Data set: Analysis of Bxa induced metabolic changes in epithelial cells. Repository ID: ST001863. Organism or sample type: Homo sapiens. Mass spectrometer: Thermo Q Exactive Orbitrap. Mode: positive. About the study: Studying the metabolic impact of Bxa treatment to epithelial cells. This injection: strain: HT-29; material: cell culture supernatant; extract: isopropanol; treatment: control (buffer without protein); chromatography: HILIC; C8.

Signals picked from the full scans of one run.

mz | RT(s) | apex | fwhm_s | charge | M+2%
365.106 | 27 | 1.9e5 | 2 | 1 | -
288.290 | 27 | 1.0e5 | 2 | - | -
560.471 | 27 | 4.8e4 | 1 | 1 | -
466.411 | 27 | 4.2e4 | 1 | 1 | -
316.321 | 27 | 4.0e4 | 5 | 1 | -
214.228 | 27 | 3.8e4 | 2 | - | -
203.053 | 27 | 3.1e4 | 1 | - | -
576.466 | 27 | 2.9e4 | 1 | - | -
510.437 | 27 | 2.9e4 | 2 | 1 | -
422.384 | 27 | 2.6e4 | 2 | - | -
273.254 | 28 | 6.7e4 | 4 | - | -
118.086 | 28 | 4.8e4 | 40 | - | -
444.309 | 28 | 3.5e4 | 9 | - | -
80.948 | 28 | 3.2e4 | 3 | - | -
334.223 | 28 | 2.8e4 | 15 | - | -
346.223 | 28 | 2.5e4 | 15 | - | -
318.228 | 28 | 2.4e4 | 11 | - | -
368.244 | 28 | 2.3e4 | 5 | - | -
290.196 | 28 | 2.3e4 | 3 | - | -
302.196 | 28 | 2.2e4 | 11 | - | -
118.065 | 28 | 4.9e4 | 41 | - | -
316.212 | 28 | 2.1e4 | 6 | - | -
210.058 | 28 | 1.9e4 | 17 | - | -
226.952 | 28 | 8.8e4 | 3 | - | -
371.316 | 28 | 5.5e4 | 41 | - | -
90.977 | 28 | 2.8e4 | 4 | - | -
216.923 | 29 | 6.0e4 | 3 | - | -
158.964 | 29 | 3.4e4 | 4 | - | -
146.980 | 29 | 2.1e4 | 29 | - | -
243.942 | 29 | 3.5e4 | 4 | - | -
266.173 | 29 | 2.4e4 | 7 | - | -
172.133 | 29 | 2.5e4 | 11 | - | -
250.178 | 30 | 1.0e5 | 8 | 1 | -
86.096 | 30 | 4.2e4 | 36 | - | -
186.149 | 30 | 6.0e4 | 16 | - | -
144.982 | 30 | 4.2e4 | 30 | - | -
72.081 | 30 | 1.9e4 | 14 | - | -
132.102 | 30 | 9.2e4 | 5 | - | -
128.071 | 30 | 4.4e4 | 39 | - | -
107.967 | 31 | 5.9e4 | 15 | - | -
144.102 | 31 | 3.3e4 | 20 | - | -
163.133 | 32 | 1.8e5 | 7 | - | -
74.096 | 33 | 7.9e4 | 2 | - | -
130.086 | 34 | 2.8e4 | 59 | - | -
166.086 | 34 | 4.2e4 | 40 | 1 | -
158.027 | 37 | 8.5e4 | 43 | - | -
92.037 | 38 | 3.6e4 | 39 | - | -
163.133 | 41 | 1.5e5 | 3 | - | -
496.421 | 42 | 5.7e4 | 64 | 1 | -
100.076 | 43 | 6.7e4 | 15 | - | -
163.133 | 43 | 1.5e5 | 8 | - | -
483.409 | 44 | 3.8e4 | 63 | - | -
100.112 | 44 | 7.0e4 | 16 | - | -
174.128 | 44 | 2.9e4 | 39 | - | -
171.149 | 47 | 8.6e4 | 8 | - | -
468.390 | 47 | 6.7e4 | 64 | - | -
439.383 | 47 | 2.6e4 | 62 | - | -
100.076 | 48 | 7.2e4 | 8 | 1 | -
81.045 | 48 | 2.4e4 | 37 | - | -
90.055 | 48 | 2.3e4 | 42 | - | -
647.459 | 48 | 2.1e4 | 31 | - | -
482.406 | 50 | 1.2e5 | 63 | - | -
540.447 | 50 | 4.7e4 | 61 | - | -
195.088 | 50 | 3.6e4 | 61 | - | -
116.071 | 51 | 4.7e4 | 64 | - | -
124.087 | 52 | 7.0e4 | 28 | 1 | -
265.004 | 53 | 1.3e5 | 22 | - | -
615.223 | 54 | 2.0e4 | 4 | 1 | -
294.952 | 55 | 1.1e5 | 27 | - | -
514.378 | 55 | 4.0e4 | 5 | 1 | -
495.273 | 55 | 2.0e4 | 5 | 1 | -
371.352 | 55 | 1.1e5 | 5 | 1 | -
393.334 | 55 | 6.6e4 | 5 | 1 | -
388.379 | 55 | 6.4e4 | 5 | 1 | -
491.302 | 55 | 5.2e4 | 4 | 1 | -
593.241 | 55 | 2.0e4 | 5 | 1 | -
566.303 | 55 | 7.7e4 | 6 | 1 | 10
389.363 | 55 | 3.9e4 | 6 | 1 | -
269.035 | 56 | 8.1e4 | 7 | - | -
458.315 | 56 | 2.4e4 | 5 | - | -
262.960 | 57 | 3.2e4 | 5 | - | -
218.970 | 57 | 2.0e4 | 4 | - | -
473.958 | 57 | 5.7e4 | 6 | - | -
232.986 | 58 | 2.2e4 | 5 | - | -
522.951 | 58 | 1.9e4 | 6 | - | -
132.102 | 58 | 7.0e4 | 17 | - | -
702.537 | 58 | 2.1e4 | 63 | - | -
268.015 | 58 | 4.4e4 | 7 | - | -
223.977 | 59 | 3.4e4 | 8 | - | -
263.184 | 59 | 4.6e4 | 59 | - | -
266.983 | 59 | 2.2e4 | 8 | - | -
337.053 | 60 | 1.5e5 | 7 | 1 | 5
376.143 | 61 | 4.9e4 | 7 | - | -
277.144 | 61 | 2.0e4 | 8 | - | -
491.292 | 62 | 4.7e4 | 9 | - | -
377.046 | 62 | 4.2e4 | 8 | - | -
289.049 | 62 | 3.4e4 | 6 | - | -
369.079 | 62 | 4.0e4 | 7 | - | -
495.992 | 62 | 4.2e4 | 7 | - | -
266.033 | 63 | 2.1e4 | 6 | - | -
169.086 | 64 | 2.0e4 | 60 | - | -
318.191 | 65 | 2.1e4 | 46 | - | -
417.038 | 65 | 5.0e4 | 10 | 1 | -
458.315 | 65 | 2.3e4 | 4 | - | -
336.311 | 65 | 2.2e4 | 7 | - | -
364.342 | 66 | 2.1e4 | 5 | - | -
473.958 | 67 | 4.3e4 | 6 | - | -
338.093 | 67 | 2.3e4 | 6 | - | -
286.061 | 68 | 1.1e5 | 6 | - | -
487.974 | 68 | 1.1e5 | 4 | - | -
237.993 | 68 | 8.5e4 | 6 | - | -
282.030 | 68 | 2.2e4 | 6 | - | -
519.016 | 69 | 2.7e4 | 7 | - | -
262.986 | 69 | 2.3e4 | 6 | - | -
223.977 | 69 | 1.9e5 | 6 | - | -
266.001 | 69 | 7.7e4 | 6 | 1 | -
286.986 | 69 | 4.0e4 | 6 | - | -
267.019 | 70 | 1.5e5 | 6 | - | -
347.867 | 70 | 2.3e4 | 6 | - | -
242.001 | 70 | 2.1e4 | 6 | - | -
349.865 | 70 | 2.3e4 | 5 | - | -
279.019 | 72 | 5.2e4 | 7 | - | -
244.191 | 73 | 5.4e4 | 43 | - | -
394.353 | 73 | 3.7e4 | 61 | - | -
408.369 | 73 | 2.4e4 | 10 | 1 | -
132.102 | 74 | 6.0e4 | 2 | - | -
371.163 | 74 | 2.7e4 | 7 | - | -
385.179 | 74 | 2.3e4 | 3 | 1 | -
570.458 | 74 | 8.4e4 | 66 | - | -
166.097 | 74 | 3.4e4 | 56 | - | -
380.337 | 74 | 3.1e4 | 16 | - | -
526.432 | 74 | 1.2e5 | 63 | - | -
548.504 | 75 | 2.0e4 | 7 | - | -
158.118 | 76 | 3.3e4 | 62 | - | -
203.081 | 76 | 1.3e5 | 17 | - | -
127.039 | 76 | 4.0e4 | 7 | - | -
100.076 | 76 | 7.5e4 | 33 | - | -
452.395 | 76 | 4.0e4 | 19 | - | -
158.154 | 76 | 2.3e4 | 58 | - | -
438.379 | 77 | 9.7e4 | 63 | - | -
424.364 | 77 | 6.1e4 | 19 | 1 | -
512.416 | 77 | 6.2e4 | 64 | 1 | -
556.442 | 77 | 5.1e4 | 66 | - | -
615.488 | 77 | 2.0e4 | 63 | - | -
600.469 | 77 | 3.9e4 | 63 | - | -
195.123 | 77 | 3.8e4 | 61 | - | -
357.147 | 77 | 2.8e4 | 9 | - | -
209.154 | 77 | 2.8e4 | 53 | - | -
124.087 | 78 | 7.0e4 | 24 | - | -
576.535 | 79 | 2.2e4 | 8 | - | -
226.180 | 80 | 5.2e4 | 43 | - | -
229.199 | 80 | 3.8e4 | 50 | - | -
239.149 | 80 | 3.7e4 | 62 | - | -
235.133 | 80 | 3.6e4 | 62 | - | -
658.511 | 80 | 3.8e4 | 62 | - | -
337.053 | 80 | 2.2e4 | 4 | 1 | -
628.500 | 80 | 2.0e4 | 63 | - | -
614.484 | 80 | 6.1e4 | 62 | - | -
250.960 | 81 | 2.2e4 | 9 | - | -
571.461 | 81 | 2.8e4 | 62 | - | -
584.474 | 81 | 3.2e4 | 62 | - | -
527.435 | 82 | 3.8e4 | 60 | - | -
344.228 | 82 | 2.1e4 | 62 | - | -
223.988 | 82 | 7.4e4 | 54 | - | -
250.178 | 82 | 2.7e4 | 8 | - | -
644.495 | 82 | 2.7e4 | 61 | - | -
300.202 | 82 | 2.1e4 | 63 | - | -
200.972 | 84 | 3.1e4 | 21 | - | -
796.739 | 85 | 4.2e4 | 4 | 1 | 15
768.708 | 85 | 2.5e4 | 4 | 1 | -
794.724 | 85 | 5.8e4 | 4 | 1 | -
792.708 | 85 | 2.7e4 | 4 | 1 | -
782.724 | 85 | 2.5e4 | 4 | 1 | -
766.692 | 85 | 2.0e4 | 4 | 1 | -
780.708 | 86 | 2.5e4 | 4 | - | -
690.619 | 86 | 2.0e5 | 3 | 1 | 8
714.619 | 86 | 1.2e5 | 3 | 1 | 10
666.619 | 86 | 5.9e4 | 3 | 1 | -
688.603 | 86 | 3.7e4 | 4 | 1 | -
383.331 | 86 | 2.7e4 | 5 | - | -
668.634 | 86 | 2.2e4 | 3 | 1 | -
687.572 | 86 | 2.0e4 | 3 | 1 | -
367.336 | 87 | 5.9e4 | 4 | 1 | -
492.324 | 87 | 3.9e4 | 3 | 1 | -
671.577 | 87 | 3.3e4 | 4 | 1 | -
722.609 | 87 | 2.6e4 | 4 | 1 | -
475.298 | 87 | 2.6e4 | 3 | - | -
756.635 | 87 | 2.5e4 | 3 | 1 | -
742.620 | 87 | 2.1e4 | 4 | 1 | -
728.604 | 87 | 2.4e4 | 4 | 1 | -
510.437 | 88 | 2.2e4 | 3 | 1 | -
75.609 | 88 | 6.6e4 | 3 | - | -
544.458 | 88 | 2.8e4 | 4 | 1 | -
776.233 | 88 | 2.5e4 | 2 | 1 | 33
73.717 | 88 | 6.8e4 | 3 | - | -
528.499 | 88 | 5.1e4 | 4 | 1 | -
497.457 | 88 | 3.2e4 | 3 | 1 | -
75.720 | 88 | 3.1e4 | 3 | - | -
73.828 | 88 | 3.0e4 | 3 | - | -
736.543 | 88 | 2.3e4 | 3 | 1 | -
